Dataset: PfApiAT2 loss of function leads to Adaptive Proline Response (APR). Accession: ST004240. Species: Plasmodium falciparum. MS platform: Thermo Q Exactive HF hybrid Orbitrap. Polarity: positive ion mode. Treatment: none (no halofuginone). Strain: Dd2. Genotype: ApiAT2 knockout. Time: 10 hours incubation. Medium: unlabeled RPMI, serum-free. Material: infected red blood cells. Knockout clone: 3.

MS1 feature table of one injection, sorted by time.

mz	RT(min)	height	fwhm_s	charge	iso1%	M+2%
757.349	14.67	3.0e5	3	-	-	-
688.591	14.68	2.8e5	2	-	-	-
794.367	14.69	3.1e5	3	-	-	-
735.908	14.69	2.3e5	5	-	-	-
797.106	14.69	6.6e5	1	-	-	-
722.190	14.69	2.1e5	2	-	-	-
773.702	14.69	2.9e5	2	-	-	-
721.286	14.69	2.7e5	3	-	-	-
186.213	14.70	2.8e5	13	-	-	-
757.449	14.70	2.7e5	5	-	-	-
186.214	14.71	3.1e5	7	-	-	-
794.318	14.71	2.6e5	3	-	-	-
758.449	14.72	2.5e5	1	-	-	-
757.299	14.72	3.7e5	2	-	-	-
772.504	14.72	2.4e5	6	-	-	-
772.402	14.72	2.3e5	2	-	-	-
757.598	14.73	2.4e5	4	-	-	-
141.958	14.73	1.0e6	39	-	-	-
772.653	14.74	3.8e5	2	-	-	-
772.353	14.74	2.3e5	2	-	-	-
796.895	14.75	3.1e5	1	-	-	-
721.381	14.77	3.4e5	2	-	-	-
186.213	14.77	3.1e5	5	-	-	-
118.086	14.77	5.8e5	16	-	-	-
757.199	14.77	3.9e5	4	1	38	-
216.096	14.78	2.4e5	33	-	-	-
757.300	14.78	3.7e5	2	-	-	-
796.895	14.79	2.8e5	1	-	-	-
797.212	14.79	3.8e5	1	-	-	-
215.089	14.80	2.8e5	2	-	-	-
721.429	14.80	2.8e5	2	-	-	-
757.498	14.80	3.4e5	1	-	-	-
797.263	14.80	2.5e5	2	-	-	-
772.752	14.81	3.0e5	1	-	-	-
772.702	14.81	2.9e5	3	-	-	-
797.156	14.82	4.4e5	2	1	15	-
721.334	14.82	3.6e5	2	-	-	-
721.237	14.82	2.7e5	2	-	-	-
141.958	14.83	1.0e6	6	-	-	-
186.213	14.83	3.9e5	6	-	-	-
797.210	14.83	3.3e5	6	-	-	-
735.674	14.83	2.2e5	2	-	-	-
721.143	14.84	2.2e5	5	1	37	-
214.079	14.86	3.5e5	33	-	-	-
215.089	14.86	2.7e5	3	-	-	-
141.958	14.86	1.0e6	6	-	-	-
186.213	14.86	4.3e5	10	-	-	-
797.156	14.86	3.3e5	2	-	-	-
129.139	14.88	5.1e5	16	-	-	-
721.382	14.88	3.0e5	3	-	-	-
721.429	14.88	2.5e5	2	-	-	-
796.998	14.88	4.0e5	1	-	-	-
757.248	14.88	3.4e5	1	-	-	-
757.349	14.89	2.9e5	2	-	-	-
757.399	14.90	4.1e5	1	-	-	-
796.999	14.91	2.9e5	2	-	-	-
72.081	14.94	2.4e5	24	-	-	-
757.499	14.94	2.6e5	8	-	-	-
215.089	14.94	2.5e5	2	-	-	-
186.213	14.95	4.0e5	8	-	-	-
757.450	14.95	3.1e5	2	-	-	-
797.104	14.95	2.7e5	3	-	-	-
187.218	14.95	2.3e5	18	-	-	-
796.947	14.98	2.4e5	1	-	-	-
757.299	14.98	3.8e5	1	-	-	-
721.334	14.98	2.5e5	4	-	-	-
141.958	14.99	1.1e6	3	-	-	-
118.065	14.99	6.3e5	78	-	-	-
757.400	14.99	4.3e5	2	-	-	-
757.548	15.00	2.2e5	1	-	-	-
721.286	15.00	3.6e5	2	-	-	-
757.349	15.01	4.3e5	1	-	-	-
797.105	15.02	3.4e5	2	-	-	-
721.381	15.03	2.3e5	1	-	-	-
798.316	15.03	2.8e5	1	-	-	-
796.895	15.04	2.3e5	1	-	-	-
141.958	15.04	1.2e6	3	-	-	-
797.209	15.05	2.1e5	3	-	-	-
129.139	15.05	6.6e5	12	-	-	-
797.051	15.05	3.1e5	2	-	-	-
124.087	15.05	2.7e5	29	-	-	-
757.399	15.06	3.1e5	1	1	47	-
688.454	15.07	2.6e5	1	-	-	-
186.213	15.07	4.2e5	9	-	-	-
757.250	15.07	2.6e5	3	-	-	-
187.218	15.08	2.3e5	2	-	-	-
796.734	15.09	2.4e5	1	-	-	-
721.239	15.09	2.3e5	5	-	-	-
186.213	15.11	4.3e5	10	-	-	-
214.079	15.11	4.0e5	29	-	-	-
141.958	15.13	1.2e6	1	-	-	-
721.191	15.13	2.6e5	2	-	-	-
131.162	15.13	4.7e5	33	-	-	-
84.960	15.13	4.0e5	65	-	-	-
757.300	15.14	3.5e5	3	-	-	-
797.263	15.14	2.8e5	2	-	-	-
721.429	15.15	3.2e5	2	-	-	-
72.081	15.16	2.5e5	7	-	-	-
216.096	15.16	2.1e5	11	-	-	-
187.218	15.17	2.2e5	4	-	-	-
758.295	15.17	2.2e5	1	-	-	-
721.383	15.18	2.6e5	3	-	-	-
797.105	15.19	2.6e5	3	-	-	-
757.198	15.19	3.9e5	1	-	-	-
141.958	15.20	1.1e6	2	1	5	-
186.214	15.20	4.8e5	7	-	-	-
129.139	15.21	6.8e5	9	-	-	-
757.149	15.22	2.4e5	6	-	-	-
797.315	15.23	2.4e5	3	1	53	-
797.052	15.24	2.2e5	2	-	-	-
187.218	15.25	2.2e5	2	-	-	-
797.158	15.26	3.1e5	1	-	-	-
129.139	15.26	7.3e5	4	-	-	-
721.380	15.26	2.3e5	1	-	-	-
141.958	15.27	1.3e6	7	-	-	-
757.450	15.27	2.5e5	3	-	-	-
216.096	15.27	2.3e5	38	-	-	-
215.089	15.27	2.9e5	7	-	-	-
757.299	15.28	2.4e5	2	-	-	-
797.316	15.28	3.1e5	2	-	-	-
187.218	15.30	2.3e5	4	-	-	-
721.288	15.31	2.9e5	2	-	-	-
721.334	15.31	2.4e5	5	-	-	-
72.081	15.31	2.6e5	3	-	-	-
796.945	15.31	2.1e5	1	-	-	-
797.053	15.32	2.6e5	3	-	-	-
186.213	15.32	5.3e5	10	-	-	-
797.367	15.32	2.4e5	1	-	-	-
797.210	15.33	2.5e5	2	-	-	-
757.250	15.34	3.1e5	2	-	-	-
797.156	15.35	2.8e5	3	-	-	-
721.382	15.35	2.4e5	1	-	-	-
721.191	15.35	2.2e5	3	-	-	-
757.349	15.36	2.9e5	2	-	-	-
186.214	15.36	5.3e5	10	-	-	-
187.218	15.37	2.4e5	7	-	-	-
72.081	15.38	2.9e5	3	-	-	-
141.958	15.38	1.3e6	3	-	-	-
757.399	15.39	2.2e5	4	-	-	-
797.316	15.39	2.5e5	2	-	-	-
757.349	15.40	2.7e5	2	-	-	-
124.087	15.41	2.7e5	17	-	-	-
141.958	15.42	1.3e6	3	-	-	-
129.139	15.42	9.4e5	11	-	-	-
757.250	15.42	2.3e5	3	-	-	-
797.000	15.43	2.2e5	4	-	-	-
186.213	15.44	4.9e5	10	-	-	-
72.081	15.44	2.7e5	5	-	-	-
141.958	15.45	1.3e6	1	1	4	-
721.474	15.45	2.1e5	2	-	-	-
757.350	15.46	2.6e5	3	-	-	-
215.089	15.46	2.6e5	4	-	-	-
141.958	15.47	1.3e6	2	-	-	-
757.197	15.47	3.0e5	2	-	-	-
187.218	15.47	2.4e5	3	-	-	-
757.450	15.49	2.6e5	4	-	-	-
72.081	15.50	2.7e5	3	-	-	-
141.958	15.51	1.2e6	2	-	-	-
721.191	15.53	2.9e5	2	-	-	-
215.089	15.53	2.7e5	2	-	-	-
797.052	15.53	2.6e5	3	-	-	-
797.158	15.53	2.3e5	2	-	-	-
721.381	15.54	2.9e5	2	-	-	-
186.214	15.54	4.7e5	2	-	-	-
757.299	15.54	3.5e5	2	-	-	-
72.081	15.54	2.8e5	3	-	-	-
757.450	15.55	2.4e5	3	-	-	-
129.139	15.55	9.2e5	5	-	-	-
186.213	15.56	4.9e5	5	-	-	-
797.104	15.56	3.6e5	2	-	-	-
797.211	15.56	2.4e5	2	-	-	-
187.218	15.56	2.4e5	2	-	-	-
129.139	15.59	7.5e5	2	-	-	-
186.213	15.59	4.7e5	7	-	-	-
187.218	15.59	2.2e5	2	-	-	-
186.233	15.60	2.3e5	33	-	-	-
215.089	15.60	2.7e5	1	-	-	-
141.958	15.60	1.3e6	7	-	-	-
72.081	15.61	2.7e5	3	-	-	-
187.218	15.62	2.3e5	2	-	-	-
216.093	15.63	2.1e5	12	-	-	-
757.398	15.64	3.8e5	3	-	-	-
187.218	15.64	2.6e5	3	-	-	-
72.081	15.65	3.2e5	5	-	-	-
798.211	15.67	2.8e5	2	-	-	-
796.947	15.67	2.5e5	2	-	-	-
797.210	15.67	2.3e5	3	-	-	-
721.382	15.67	2.3e5	2	-	-	-
182.985	15.67	1.4e6	97	-	-	-
141.958	15.67	1.4e6	3	-	-	-
118.086	15.67	9.5e5	55	-	-	-
129.139	15.67	8.4e5	3	-	-	-
124.087	15.67	3.1e5	17	-	-	-
797.002	15.68	2.5e5	3	-	-	-
797.158	15.69	3.0e5	2	-	-	-
141.958	15.70	1.2e6	1	-	-	-
797.053	15.70	3.8e5	5	-	-	-
187.218	15.70	2.4e5	2	-	-	-
757.298	15.70	2.2e5	4	-	-	-
796.947	15.71	2.1e5	1	-	-	-
